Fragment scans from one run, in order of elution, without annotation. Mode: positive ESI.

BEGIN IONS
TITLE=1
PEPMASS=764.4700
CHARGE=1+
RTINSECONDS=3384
184.009 71
185.021 19
322.014 24
389.411 13
390.383 38
407.411 34
408.423 100
623.527 25
640.627 23
747.461 37
END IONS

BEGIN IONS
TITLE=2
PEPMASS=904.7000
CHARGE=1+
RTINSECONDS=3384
183.979 100
184.996 24
186.053 8
593.602 6
603.645 4
605.628 8
768.495 13
822.617 5
886.625 6
887.741 12
END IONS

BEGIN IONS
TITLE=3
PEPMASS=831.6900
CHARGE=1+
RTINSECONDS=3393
184.009 100
184.996 7
668.664 5
669.676 26
813.703 27
END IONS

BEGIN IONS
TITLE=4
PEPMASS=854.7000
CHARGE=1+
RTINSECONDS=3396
184.024 82
184.998 14
655.673 13
674.755 18
713.637 19
794.668 45
795.640 61
796.753 12
811.567 18
836.738 100
END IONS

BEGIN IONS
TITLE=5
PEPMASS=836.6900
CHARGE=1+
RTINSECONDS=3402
95.085 4
184.072 57
264.267 15
280.298 19
292.299 100
310.309 9
362.275 4
656.631 7
658.648 5
END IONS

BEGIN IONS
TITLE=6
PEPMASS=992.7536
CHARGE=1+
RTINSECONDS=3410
650.750 6
668.699 100
830.729 42
856.780 3
974.880 14
975.758 5
976.683 4
END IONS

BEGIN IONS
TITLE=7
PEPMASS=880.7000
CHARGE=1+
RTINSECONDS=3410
183.998 100
185.012 26
186.022 7
593.605 3
739.703 6
863.461 27
END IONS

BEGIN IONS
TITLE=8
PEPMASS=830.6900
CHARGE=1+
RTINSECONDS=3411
184.025 100
185.014 16
186.019 3
668.683 11
812.741 4
END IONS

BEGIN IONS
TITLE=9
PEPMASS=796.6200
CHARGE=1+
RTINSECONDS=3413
184.011 100
420.306 6
434.317 5
523.473 6
616.628 25
634.641 11
655.576 64
736.585 6
737.553 52
778.559 5
END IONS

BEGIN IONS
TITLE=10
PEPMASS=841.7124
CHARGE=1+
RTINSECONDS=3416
184.015 100
656.574 12
700.652 4
717.632 9
781.598 3
823.726 32
END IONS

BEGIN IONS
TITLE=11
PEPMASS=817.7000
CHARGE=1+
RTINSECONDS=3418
184.002 70
184.996 12
185.998 3
632.592 8
654.697 15
655.668 100
656.287 4
758.626 4
799.726 7
END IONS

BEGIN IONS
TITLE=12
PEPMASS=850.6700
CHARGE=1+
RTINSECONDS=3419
184.073 60
850.671 100
END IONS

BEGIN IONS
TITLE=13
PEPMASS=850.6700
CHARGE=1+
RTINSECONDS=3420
184.001 41
577.547 8
651.639 6
709.639 100
790.712 9
791.639 97
792.618 18
END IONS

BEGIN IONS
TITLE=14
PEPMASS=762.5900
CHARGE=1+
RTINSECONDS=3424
184.004 100
185.015 22
186.005 9
577.531 22
621.633 14
END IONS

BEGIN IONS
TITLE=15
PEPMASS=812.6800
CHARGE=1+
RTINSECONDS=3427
184.073 50
252.267 21
253.271 17
254.275 4
264.268 100
265.271 94
266.274 25
282.278 7
283.282 7
END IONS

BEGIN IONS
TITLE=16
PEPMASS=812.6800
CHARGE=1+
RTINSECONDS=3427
620.668 5
627.591 6
630.683 19
631.685 67
632.652 100
633.646 9
634.657 10
648.668 8
649.679 31
650.643 45
END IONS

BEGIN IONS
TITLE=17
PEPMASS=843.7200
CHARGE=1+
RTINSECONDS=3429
184.007 100
185.000 22
185.993 7
505.277 4
718.619 3
824.749 15
825.726 26
END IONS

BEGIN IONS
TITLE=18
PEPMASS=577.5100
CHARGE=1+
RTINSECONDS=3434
135.128 12
237.212 12
239.204 55
247.180 25
265.210 100
321.242 29
503.554 20
521.539 10
559.504 13
569.074 10
END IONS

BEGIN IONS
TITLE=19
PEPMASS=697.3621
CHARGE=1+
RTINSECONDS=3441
305.338 16
323.281 100
339.970 22
411.364 11
573.543 7
641.524 6
678.565 8
680.171 99
END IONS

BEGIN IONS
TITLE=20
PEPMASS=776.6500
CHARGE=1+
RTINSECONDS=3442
184.043 100
185.005 10
385.273 14
387.290 3
390.281 9
392.289 41
591.575 14
635.601 6
652.644 3
758.613 8
END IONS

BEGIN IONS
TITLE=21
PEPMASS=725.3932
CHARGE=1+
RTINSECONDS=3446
333.306 25
339.979 21
351.324 100
361.248 7
362.229 9
364.221 35
365.233 26
666.500 14
707.746 31
708.401 47
END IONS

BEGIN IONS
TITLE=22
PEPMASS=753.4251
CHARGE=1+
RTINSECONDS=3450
339.993 18
361.353 38
362.248 3
379.350 100
379.973 3
392.283 13
393.287 10
736.258 39
END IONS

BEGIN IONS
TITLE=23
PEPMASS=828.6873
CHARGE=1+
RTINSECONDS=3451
184.009 30
687.638 100
810.671 23
END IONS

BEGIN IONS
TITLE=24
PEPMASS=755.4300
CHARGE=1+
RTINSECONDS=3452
341.966 22
361.346 33
362.349 18
363.370 28
379.345 100
380.351 59
381.364 88
614.546 19
737.658 25
738.406 87
END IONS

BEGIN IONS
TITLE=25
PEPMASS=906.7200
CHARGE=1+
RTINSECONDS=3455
183.979 100
185.068 28
186.007 7
593.486 6
646.610 6
770.646 7
775.681 9
824.731 18
888.669 8
889.673 5
END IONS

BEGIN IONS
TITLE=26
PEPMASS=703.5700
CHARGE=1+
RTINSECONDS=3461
184.027 100
339.313 4
340.267 4
364.221 18
365.235 14
685.586 18
END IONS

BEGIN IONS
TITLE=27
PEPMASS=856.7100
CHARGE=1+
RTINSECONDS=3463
184.013 59
184.989 14
694.697 100
715.699 5
769.590 3
796.686 6
797.643 7
813.646 6
838.719 3
END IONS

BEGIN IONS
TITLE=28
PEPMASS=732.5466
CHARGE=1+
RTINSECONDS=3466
184.021 100
341.275 9
364.222 13
369.307 4
392.266 40
393.259 5
394.289 4
420.306 17
591.567 13
714.560 13
END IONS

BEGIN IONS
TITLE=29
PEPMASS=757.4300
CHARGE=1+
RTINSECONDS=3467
183.976 19
363.371 31
379.351 26
380.349 59
381.367 100
382.378 18
697.479 39
698.507 26
739.775 19
740.410 66
END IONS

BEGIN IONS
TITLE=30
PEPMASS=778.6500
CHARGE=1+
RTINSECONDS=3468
184.072 100
185.076 22
186.077 8
654.612 14
END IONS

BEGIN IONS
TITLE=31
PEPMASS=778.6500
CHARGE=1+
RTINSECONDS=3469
184.030 100
185.025 26
186.033 9
387.286 31
390.263 5
392.305 72
393.273 5
637.604 11
654.654 85
760.582 16
END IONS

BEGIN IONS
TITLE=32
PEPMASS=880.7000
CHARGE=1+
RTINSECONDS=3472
184.005 100
184.978 25
185.984 8
621.542 6
738.727 6
739.655 52
749.769 13
821.708 12
862.615 5
863.597 5
END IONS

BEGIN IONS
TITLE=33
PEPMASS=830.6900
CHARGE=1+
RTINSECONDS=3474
184.016 75
184.981 14
186.016 3
668.685 23
687.692 7
688.687 12
689.682 100
771.509 5
787.678 4
END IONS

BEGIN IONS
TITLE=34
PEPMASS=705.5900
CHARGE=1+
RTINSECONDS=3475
184.012 100
185.017 5
453.192 4
579.371 36
580.314 3
687.624 11
END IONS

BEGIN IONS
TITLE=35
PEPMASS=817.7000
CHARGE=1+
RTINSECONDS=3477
184.014 100
185.022 22
186.009 7
798.748 13
799.728 23
END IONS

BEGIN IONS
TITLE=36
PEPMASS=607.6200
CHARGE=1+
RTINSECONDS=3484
266.271 24
267.270 15
284.286 6
285.273 4
340.357 3
341.375 3
551.357 16
588.707 17
589.655 100
607.627 4
END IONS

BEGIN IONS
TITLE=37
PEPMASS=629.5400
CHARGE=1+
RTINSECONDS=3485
264.249 35
267.231 5
271.176 10
289.249 8
341.296 100
342.298 47
343.293 27
345.288 27
611.639 12
612.631 24
END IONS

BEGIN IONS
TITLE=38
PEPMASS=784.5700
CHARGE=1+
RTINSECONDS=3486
184.030 100
390.280 28
392.290 58
393.336 23
420.331 18
446.348 28
448.372 38
724.538 24
725.542 39
766.673 26
END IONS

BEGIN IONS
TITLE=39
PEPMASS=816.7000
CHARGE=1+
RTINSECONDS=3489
184.026 100
185.030 13
797.717 5
798.719 23
END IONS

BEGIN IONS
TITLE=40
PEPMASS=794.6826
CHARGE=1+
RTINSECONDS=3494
184.073 32
252.268 11
264.268 100
282.278 11
292.299 3
616.637 5
END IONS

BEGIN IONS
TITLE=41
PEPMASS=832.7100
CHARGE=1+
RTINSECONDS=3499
184.012 4
281.020 3
355.040 13
668.702 10
669.704 29
670.675 100
671.328 4
END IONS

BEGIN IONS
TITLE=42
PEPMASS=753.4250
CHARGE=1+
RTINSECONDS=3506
339.989 14
361.361 32
379.363 100
392.354 4
393.356 3
736.283 42
END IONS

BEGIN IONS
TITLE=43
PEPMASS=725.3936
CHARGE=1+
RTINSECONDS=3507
333.313 26
339.974 21
351.317 100
361.230 7
362.239 11
364.229 33
365.213 28
666.505 18
707.462 22
708.350 56
END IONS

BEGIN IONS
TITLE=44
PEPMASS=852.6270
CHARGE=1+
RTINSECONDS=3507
95.085 4
124.999 5
184.073 100
425.397 6
END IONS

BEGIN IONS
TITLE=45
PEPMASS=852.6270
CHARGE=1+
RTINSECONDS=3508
184.025 5
711.667 100
712.436 4
END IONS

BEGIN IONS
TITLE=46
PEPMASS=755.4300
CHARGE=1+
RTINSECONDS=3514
361.432 41
363.347 32
379.354 100
380.396 53
381.385 80
392.304 23
614.545 27
696.575 27
737.677 23
738.455 97
END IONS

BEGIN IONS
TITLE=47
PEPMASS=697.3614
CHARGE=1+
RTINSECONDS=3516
305.339 17
311.314 5
323.305 92
339.954 19
573.539 7
599.510 4
641.453 8
678.744 18
680.164 100
680.896 3
END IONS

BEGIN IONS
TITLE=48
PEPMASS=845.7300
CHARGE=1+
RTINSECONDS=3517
184.005 100
185.007 20
186.015 6
660.630 10
786.598 5
826.777 4
827.727 12
END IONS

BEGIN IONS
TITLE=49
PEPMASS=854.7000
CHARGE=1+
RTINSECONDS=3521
184.012 44
711.649 7
712.663 14
713.661 100
794.627 7
795.638 6
END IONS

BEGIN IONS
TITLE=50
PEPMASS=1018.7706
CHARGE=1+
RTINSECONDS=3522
625.595 21
705.302 15
866.771 22
882.591 31
900.611 26
933.537 17
984.266 19
1000.775 100
1001.716 33
1015.803 43
END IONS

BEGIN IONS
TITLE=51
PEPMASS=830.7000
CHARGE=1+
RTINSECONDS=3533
184.051 14
668.692 100
669.334 4
689.706 11
END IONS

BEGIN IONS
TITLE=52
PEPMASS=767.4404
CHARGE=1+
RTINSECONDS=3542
184.017 52
339.943 16
375.393 28
393.376 99
625.509 8
626.563 100
642.611 7
707.494 24
708.551 15
750.278 42
END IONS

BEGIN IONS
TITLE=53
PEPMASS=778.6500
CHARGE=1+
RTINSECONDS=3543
146.981 7
184.073 100
185.076 22
186.077 9
654.613 41
END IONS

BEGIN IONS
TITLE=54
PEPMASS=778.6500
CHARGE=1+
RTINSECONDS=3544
184.022 53
185.007 15
387.274 40
390.265 7
392.281 95
637.590 18
654.640 100
655.647 12
743.622 20
760.605 21
END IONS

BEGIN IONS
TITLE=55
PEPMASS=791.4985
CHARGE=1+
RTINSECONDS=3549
184.005 37
184.990 6
321.929 12
417.408 33
435.424 66
605.581 12
606.589 100
649.541 5
650.548 12
774.483 13
END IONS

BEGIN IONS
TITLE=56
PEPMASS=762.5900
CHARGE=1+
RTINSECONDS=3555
184.022 100
185.001 23
185.988 9
577.541 20
END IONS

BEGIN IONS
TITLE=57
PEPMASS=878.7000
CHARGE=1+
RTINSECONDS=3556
184.018 100
577.561 4
579.583 4
605.659 3
737.675 55
761.705 5
819.709 8
END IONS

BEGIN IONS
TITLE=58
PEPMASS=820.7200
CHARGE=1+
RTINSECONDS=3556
184.073 100
185.076 15
186.077 10
END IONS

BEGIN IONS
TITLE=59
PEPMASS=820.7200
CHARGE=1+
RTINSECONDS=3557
184.003 100
185.004 26
185.990 20
549.506 8
635.610 3
640.667 4
679.683 4
761.433 4
801.827 3
802.764 10
END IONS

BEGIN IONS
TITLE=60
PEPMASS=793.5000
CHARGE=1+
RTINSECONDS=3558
184.011 74
417.426 33
418.457 25
419.389 36
435.447 83
436.458 59
437.466 90
608.640 22
652.605 100
776.463 49
END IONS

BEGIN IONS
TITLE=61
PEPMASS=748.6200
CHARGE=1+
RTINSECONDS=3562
184.000 100
184.986 7
364.239 45
385.256 18
390.264 3
563.553 3
607.571 19
730.489 8
END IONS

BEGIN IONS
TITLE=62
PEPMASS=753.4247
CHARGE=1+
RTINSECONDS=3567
339.963 17
361.344 38
362.252 6
364.280 4
379.352 100
392.279 27
393.290 21
612.610 3
735.714 18
736.422 34
END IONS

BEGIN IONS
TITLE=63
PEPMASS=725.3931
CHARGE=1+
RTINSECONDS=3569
333.335 24
339.982 17
351.317 100
361.246 10
362.269 15
364.242 44
365.240 37
627.578 4
666.507 31
708.153 71
END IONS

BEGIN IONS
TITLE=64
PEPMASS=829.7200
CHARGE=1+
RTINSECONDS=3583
184.019 100
184.979 5
688.646 22
811.730 15
END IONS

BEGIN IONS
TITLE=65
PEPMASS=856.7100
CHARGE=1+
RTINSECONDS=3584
184.021 100
184.993 8
676.718 3
694.727 7
715.682 21
769.587 5
796.639 17
797.616 19
838.705 24
END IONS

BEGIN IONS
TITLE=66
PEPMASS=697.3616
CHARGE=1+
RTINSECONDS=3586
305.238 11
311.327 5
323.280 62
339.959 18
573.433 4
599.504 5
641.525 6
678.676 64
679.676 100
680.356 58
END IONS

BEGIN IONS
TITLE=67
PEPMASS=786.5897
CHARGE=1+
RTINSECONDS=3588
184.061 78
339.274 8
364.264 8
367.319 5
392.274 100
395.357 33
420.337 24
448.362 42
474.383 13
768.671 24
END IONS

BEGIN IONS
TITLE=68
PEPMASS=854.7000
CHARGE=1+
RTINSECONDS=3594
184.029 100
185.037 3
504.335 4
655.616 4
692.711 5
712.932 5
713.680 90
794.644 12
795.637 7
796.610 4
END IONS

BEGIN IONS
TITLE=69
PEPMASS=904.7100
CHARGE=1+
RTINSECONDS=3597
183.988 100
594.408 8
768.683 8
845.679 11
886.711 5
887.704 5
904.707 12
END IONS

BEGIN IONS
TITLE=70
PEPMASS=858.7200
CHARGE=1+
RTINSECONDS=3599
184.005 100
184.987 17
185.991 6
282.944 9
474.380 7
696.749 10
717.663 17
815.693 19
816.684 6
840.768 16
END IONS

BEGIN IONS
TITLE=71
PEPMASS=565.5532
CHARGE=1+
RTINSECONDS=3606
155.071 21
169.102 31
183.139 24
197.157 23
239.184 21
253.214 52
291.251 39
297.240 39
309.247 100
565.561 22
END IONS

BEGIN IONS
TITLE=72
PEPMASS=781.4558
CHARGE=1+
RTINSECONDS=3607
339.942 14
389.356 45
392.265 6
407.371 100
420.357 4
656.635 27
657.638 16
721.494 6
763.783 8
764.432 24
END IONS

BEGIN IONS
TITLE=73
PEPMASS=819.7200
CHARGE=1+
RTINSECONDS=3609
184.004 100
184.995 26
185.998 8
634.538 5
673.754 3
695.664 5
800.795 3
801.723 12
END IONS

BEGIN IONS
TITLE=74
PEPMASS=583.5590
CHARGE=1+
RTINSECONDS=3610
298.309 100
299.312 50
311.293 80
312.296 45
316.319 3
END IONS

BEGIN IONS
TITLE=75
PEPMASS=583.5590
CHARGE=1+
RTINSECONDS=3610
272.341 3
298.296 100
299.298 58
311.281 93
312.279 55
565.479 7
END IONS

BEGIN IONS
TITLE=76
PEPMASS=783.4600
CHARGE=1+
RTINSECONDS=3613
184.001 18
389.471 39
390.382 25
391.394 38
407.385 100
408.444 62
409.407 85
723.475 43
724.517 41
766.491 57
END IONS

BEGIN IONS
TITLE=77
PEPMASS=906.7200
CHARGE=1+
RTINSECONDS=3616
183.963 100
185.026 13
355.064 12
429.047 23
592.512 6
620.503 7
646.461 8
765.656 11
770.628 7
906.725 43
END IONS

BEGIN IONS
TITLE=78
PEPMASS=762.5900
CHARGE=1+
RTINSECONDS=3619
184.001 100
185.010 22
186.036 9
577.535 20
621.593 6
762.585 4
END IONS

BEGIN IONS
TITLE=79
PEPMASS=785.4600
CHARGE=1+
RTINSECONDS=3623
183.987 100
390.364 18
391.408 26
407.385 17
408.423 41
409.418 66
725.571 34
726.501 12
767.860 19
768.484 26
END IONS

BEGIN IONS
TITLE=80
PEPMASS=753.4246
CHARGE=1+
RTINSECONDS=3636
339.940 15
361.313 47
362.239 16
364.229 11
379.362 100
392.284 67
393.280 50
612.566 9
735.784 31
736.449 27
END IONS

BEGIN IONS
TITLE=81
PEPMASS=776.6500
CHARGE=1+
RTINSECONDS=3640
183.989 100
184.930 5
385.233 15
387.237 4
390.230 11
392.245 42
577.526 5
591.537 23
635.544 8
758.549 9
END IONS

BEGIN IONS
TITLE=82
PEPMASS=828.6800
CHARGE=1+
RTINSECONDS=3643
184.020 100
629.628 13
643.647 3
666.681 53
687.647 52
769.506 5
810.751 7
END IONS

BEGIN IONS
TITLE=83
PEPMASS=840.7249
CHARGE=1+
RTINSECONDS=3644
146.981 18
184.073 100
280.299 7
292.299 51
293.302 27
294.305 7
655.564 15
656.629 9
657.632 65
781.622 25
END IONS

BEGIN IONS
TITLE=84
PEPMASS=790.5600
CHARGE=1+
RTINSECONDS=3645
184.020 24
185.009 3
605.579 100
649.513 15
END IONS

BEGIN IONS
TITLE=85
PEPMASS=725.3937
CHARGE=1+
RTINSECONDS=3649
333.314 19
339.964 18
351.312 88
361.257 22
362.257 26
364.218 100
365.235 78
666.492 53
707.526 40
708.349 50
END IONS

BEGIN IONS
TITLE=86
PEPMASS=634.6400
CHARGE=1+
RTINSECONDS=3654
252.268 9
253.271 9
264.268 65
265.271 75
266.284 100
282.278 14
283.281 16
284.294 16
368.387 40
616.636 52
END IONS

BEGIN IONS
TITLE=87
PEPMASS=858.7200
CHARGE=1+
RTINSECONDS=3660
183.995 89
184.985 17
186.053 3
696.709 100
717.654 4
END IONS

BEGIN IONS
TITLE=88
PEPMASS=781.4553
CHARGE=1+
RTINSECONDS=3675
339.965 14
389.398 45
407.383 100
656.682 3
763.765 5
764.425 26
END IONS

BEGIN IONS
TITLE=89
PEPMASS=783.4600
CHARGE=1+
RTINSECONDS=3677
146.981 15
184.073 100
185.076 13
578.517 4
599.502 4
600.503 8
END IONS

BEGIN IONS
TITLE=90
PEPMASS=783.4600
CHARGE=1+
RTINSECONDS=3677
184.002 44
391.439 14
407.385 37
408.423 18
409.420 33
599.503 16
600.541 21
723.517 97
724.508 100
766.245 30
END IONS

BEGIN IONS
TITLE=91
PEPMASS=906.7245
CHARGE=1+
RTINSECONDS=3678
184.016 100
184.993 3
594.543 8
723.658 4
765.709 15
847.604 6
END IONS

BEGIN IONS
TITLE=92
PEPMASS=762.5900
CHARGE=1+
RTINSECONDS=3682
184.001 100
184.994 23
186.007 9
577.513 15
621.631 13
END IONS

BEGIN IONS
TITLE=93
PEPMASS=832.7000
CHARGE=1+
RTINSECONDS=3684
184.018 100
185.007 19
186.004 4
690.692 5
691.684 38
END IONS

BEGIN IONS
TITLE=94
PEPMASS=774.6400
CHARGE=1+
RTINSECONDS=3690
184.014 100
385.282 4
390.248 12
633.604 16
731.535 7
756.558 3
END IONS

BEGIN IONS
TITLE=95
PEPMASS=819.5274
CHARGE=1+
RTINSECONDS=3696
184.033 60
185.026 10
321.961 13
445.478 55
463.474 100
634.615 6
695.679 4
800.731 7
801.830 6
802.541 13
END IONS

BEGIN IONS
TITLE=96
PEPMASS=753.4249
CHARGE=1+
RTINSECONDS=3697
339.980 17
361.332 40
362.250 11
364.237 7
379.343 100
392.266 39
393.265 31
697.555 7
735.732 22
736.421 30
END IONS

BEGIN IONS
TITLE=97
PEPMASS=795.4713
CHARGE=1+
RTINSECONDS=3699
183.960 100
339.918 13
404.451 33
421.375 23
422.390 74
523.541 15
655.548 57
736.522 13
737.516 57
779.219 31
END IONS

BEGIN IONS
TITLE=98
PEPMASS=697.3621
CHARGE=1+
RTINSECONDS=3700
305.316 4
323.288 24
339.980 6
573.553 4
641.519 11
661.789 3
678.703 74
679.688 100
680.306 22
END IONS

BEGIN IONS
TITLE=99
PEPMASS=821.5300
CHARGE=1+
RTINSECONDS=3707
184.006 96
445.478 52
446.478 29
447.489 61
463.473 100
464.480 50
465.486 95
550.479 21
803.694 24
804.545 43
END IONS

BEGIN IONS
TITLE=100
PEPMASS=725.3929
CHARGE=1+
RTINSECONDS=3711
333.324 21
339.977 18
351.326 74
361.246 26
362.248 33
364.233 100
365.241 88
666.506 91
707.602 36
708.371 45
END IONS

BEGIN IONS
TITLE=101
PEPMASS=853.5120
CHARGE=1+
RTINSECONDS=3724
479.498 100
480.235 4
711.695 3
712.681 5
793.661 31
794.659 20
835.472 6
836.503 87
END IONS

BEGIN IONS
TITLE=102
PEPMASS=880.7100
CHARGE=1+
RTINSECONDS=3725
183.989 100
579.540 4
594.474 4
739.677 13
820.651 6
821.649 12
END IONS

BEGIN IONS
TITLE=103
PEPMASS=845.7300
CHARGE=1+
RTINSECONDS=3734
184.004 96
184.974 23
185.992 6
507.256 5
660.611 20
703.872 7
704.693 100
786.648 5
826.824 4
827.741 34
END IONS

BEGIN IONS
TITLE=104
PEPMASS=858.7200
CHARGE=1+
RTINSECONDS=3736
184.005 100
184.980 21
282.977 19
561.448 12
599.610 9
673.568 10
696.721 52
717.706 8
771.537 8
841.809 23
END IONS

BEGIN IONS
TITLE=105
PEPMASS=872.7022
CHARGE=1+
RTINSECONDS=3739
184.005 100
608.435 3
687.721 16
710.709 14
813.695 5
854.764 5
855.800 6
END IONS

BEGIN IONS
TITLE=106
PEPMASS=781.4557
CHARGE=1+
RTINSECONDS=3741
339.971 14
389.390 39
392.331 5
393.275 4
407.394 100
656.629 5
721.527 7
722.549 9
763.735 10
764.471 27
END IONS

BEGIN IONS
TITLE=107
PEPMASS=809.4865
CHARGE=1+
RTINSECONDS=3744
183.977 8
339.930 12
417.395 45
435.396 100
749.512 10
750.520 6
791.836 5
792.442 15
END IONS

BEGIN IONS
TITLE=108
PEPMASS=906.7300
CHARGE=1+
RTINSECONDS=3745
184.071 100
287.037 5
594.629 8
605.640 4
646.619 8
723.810 7
765.716 4
770.609 6
821.742 8
847.712 9
END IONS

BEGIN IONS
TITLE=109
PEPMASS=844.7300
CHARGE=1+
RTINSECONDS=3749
184.007 100
184.994 9
659.614 11
703.675 35
825.766 11
826.757 25
END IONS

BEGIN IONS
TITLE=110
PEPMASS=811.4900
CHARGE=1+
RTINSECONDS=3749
146.981 10
184.073 100
185.076 10
264.268 15
627.529 3
END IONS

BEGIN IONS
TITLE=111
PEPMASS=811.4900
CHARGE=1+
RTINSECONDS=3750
184.032 32
417.449 45
418.447 38
419.441 39
435.444 100
436.466 81
437.465 91
630.666 36
751.547 34
794.492 41
END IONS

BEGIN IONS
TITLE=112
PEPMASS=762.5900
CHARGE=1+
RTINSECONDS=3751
184.021 100
185.023 24
186.015 11
378.269 4
577.541 47
621.641 19
762.597 5
END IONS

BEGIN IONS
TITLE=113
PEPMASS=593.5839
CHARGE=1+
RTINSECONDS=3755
155.099 25
183.133 34
197.162 29
211.193 24
281.264 55
297.325 35
319.335 43
337.289 100
585.093 34
593.583 34
END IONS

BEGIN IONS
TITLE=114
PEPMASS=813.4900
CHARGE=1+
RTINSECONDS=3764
184.043 100
419.476 20
435.482 12
436.486 29
437.476 45
438.436 12
628.586 50
753.599 11
795.701 30
796.508 16
END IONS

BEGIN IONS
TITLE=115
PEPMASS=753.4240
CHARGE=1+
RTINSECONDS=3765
361.309 50
362.258 26
364.259 17
365.314 14
379.346 80
392.284 100
393.286 89
612.635 16
735.612 40
736.426 31
END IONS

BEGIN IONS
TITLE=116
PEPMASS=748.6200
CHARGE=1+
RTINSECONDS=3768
184.005 100
184.992 10
185.982 4
364.224 97
385.245 40
390.213 7
563.591 5
606.588 3
607.571 26
730.565 19
END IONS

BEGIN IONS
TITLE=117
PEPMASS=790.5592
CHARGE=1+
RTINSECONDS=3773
184.045 13
605.594 100
606.290 4
649.607 11
END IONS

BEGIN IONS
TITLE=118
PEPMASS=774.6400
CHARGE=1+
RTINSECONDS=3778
184.003 100
184.943 5
385.258 5
390.270 16
589.560 3
633.581 17
731.512 12
756.620 4
END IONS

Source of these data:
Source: Homo sapiens
Acquired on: LTQ Orbitrap Velos
Preparation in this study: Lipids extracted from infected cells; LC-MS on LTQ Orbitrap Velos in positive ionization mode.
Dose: MOI 5
Time: 60 h post-infection
Method: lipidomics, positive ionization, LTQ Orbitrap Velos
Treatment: mock infection
Material: cells
Strain: 2B4
Project: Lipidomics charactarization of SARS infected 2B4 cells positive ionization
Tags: proteomics
